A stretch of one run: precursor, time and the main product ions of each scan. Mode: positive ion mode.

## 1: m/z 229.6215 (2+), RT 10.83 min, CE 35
m/z  intensité
62.782  13
62.793  13
65.263  14
65.276  13
67.906  20
70.066  100
81.057  12
84.045  49
86.061  17
96.045  32
98.060  12
105.070  33
121.065  70
127.087  16
130.050  27
136.590  76
158.092  17
165.101  13
175.119  72
185.056  18
198.106  18
199.123  19
205.466  24
221.108  47
272.172  65
304.873  21
329.194  22
424.665  13

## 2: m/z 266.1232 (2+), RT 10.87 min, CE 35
m/z  intensité
70.066  6
72.081  8
84.081  9
86.060  17
98.061  12
116.071  20
129.102  5
175.119  6
182.081  15
205.184  4
212.092  6
230.102  23
248.113  100
266.125  9
304.872  7
418.202  6

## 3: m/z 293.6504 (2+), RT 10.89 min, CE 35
m/z  intensité
86.061  10
88.040  4
114.055  8
132.066  65
160.060  100
161.064  5
197.103  5
204.033  10
427.241  5

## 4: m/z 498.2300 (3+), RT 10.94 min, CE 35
m/z  intensité
110.072  49
127.087  11
129.066  26
129.102  96
155.081  14
159.077  11
171.076  14
172.108  11
186.124  42
251.114  10
269.161  11
294.156  20
299.171  10
310.114  12
311.182  13
318.129  19
393.152  12
463.738  12
531.251  10
618.293  22
618.792  14
628.304  100
629.307  26
673.805  9
711.322  18
711.823  14
926.468  50
927.473  19

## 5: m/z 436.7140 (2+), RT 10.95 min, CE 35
m/z  intensité
70.066  100
84.045  8
84.081  38
86.061  11
100.076  9
127.087  14
129.102  30
130.087  8
147.113  13
149.023  10
155.081  8
175.119  8
202.498  16
226.155  13
244.165  24
301.187  15
304.869  17
312.131  11
329.157  13
350.690  17
351.193  7
372.224  21
429.221  8
436.714  50
457.215  8
501.205  28
629.263  16
630.267  7

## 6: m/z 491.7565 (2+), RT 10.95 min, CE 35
m/z  intensité
70.066  34
84.045  10
84.081  100
86.060  6
86.097  5
101.108  5
102.055  7
110.072  6
112.087  5
115.087  10
127.087  10
129.102  47
130.106  5
143.082  5
155.082  6
169.097  6
186.123  5
187.072  5
202.388  6
202.399  14
226.118  9
255.145  7
304.864  11
329.193  9
491.756  36
668.347  11
854.414  7
855.408  8

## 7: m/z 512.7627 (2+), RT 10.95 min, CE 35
m/z  intensité
84.081  100
86.061  45
91.580  16
102.056  20
110.072  28
112.087  26
115.087  22
123.741  18
126.091  44
127.086  28
129.102  59
129.148  16
137.107  27
143.082  17
171.076  22
175.119  23
192.113  34
226.118  28
270.899  19
304.877  17
329.193  25
495.250  18
503.756  63
504.253  81
504.753  27
512.764  70
669.347  19
935.863  21

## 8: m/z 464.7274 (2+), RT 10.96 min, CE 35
m/z  intensité
70.066  16
84.045  9
84.081  10
86.061  56
102.055  16
124.039  11
127.087  6
129.102  24
141.066  35
143.082  15
159.076  40
171.076  14
175.119  11
187.071  20
255.145  5
286.103  10
312.166  6
329.193  24
371.695  100
372.197  43
457.288  40
458.291  9
464.725  10
572.315  8
629.336  14
630.341  5
742.383  21
743.386  9

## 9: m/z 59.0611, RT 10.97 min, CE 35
m/z  intensité
59.061  100

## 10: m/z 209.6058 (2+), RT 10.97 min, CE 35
m/z  intensité
65.118  23
67.752  21
70.029  42
70.066  57
70.497  20
70.580  20
74.024  21
83.727  20
84.045  62
84.082  26
112.087  27
164.071  100
165.932  19
172.090  29
175.119  24
175.594  20
181.097  32
192.087  23
204.183  41
215.114  29
227.284  21
232.141  96
268.140  23
269.125  22
303.177  45
304.877  56
343.173  36
385.020  20

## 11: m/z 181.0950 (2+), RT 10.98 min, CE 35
m/z  intensité
54.118  19
56.020  17
70.066  58
77.994  17
84.045  29
84.081  19
89.060  24
95.061  30
98.061  18
99.044  23
102.055  26
107.071  29
112.087  19
132.011  18
134.007  96
135.011  38
136.076  23
138.103  19
144.066  47
162.076  65
163.040  17
163.123  60
175.119  100
188.972  21
211.119  47
272.135  24
286.151  26
304.163  19

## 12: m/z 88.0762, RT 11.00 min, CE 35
m/z  intensité
70.066  4
72.045  2
73.876  1
76.961  1
88.076  100

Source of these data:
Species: Bacteroides thetaiotaomicron
Instrument: Thermo Q-Exactive HF
Sample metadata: strain: ATCC 29148; method: HILIC-HRMS; time: 24 h; treatment: 13C-labelled inulin tracer; material: microbial cells; sample source: Bacteroides thetaiotaomicron cells
Study: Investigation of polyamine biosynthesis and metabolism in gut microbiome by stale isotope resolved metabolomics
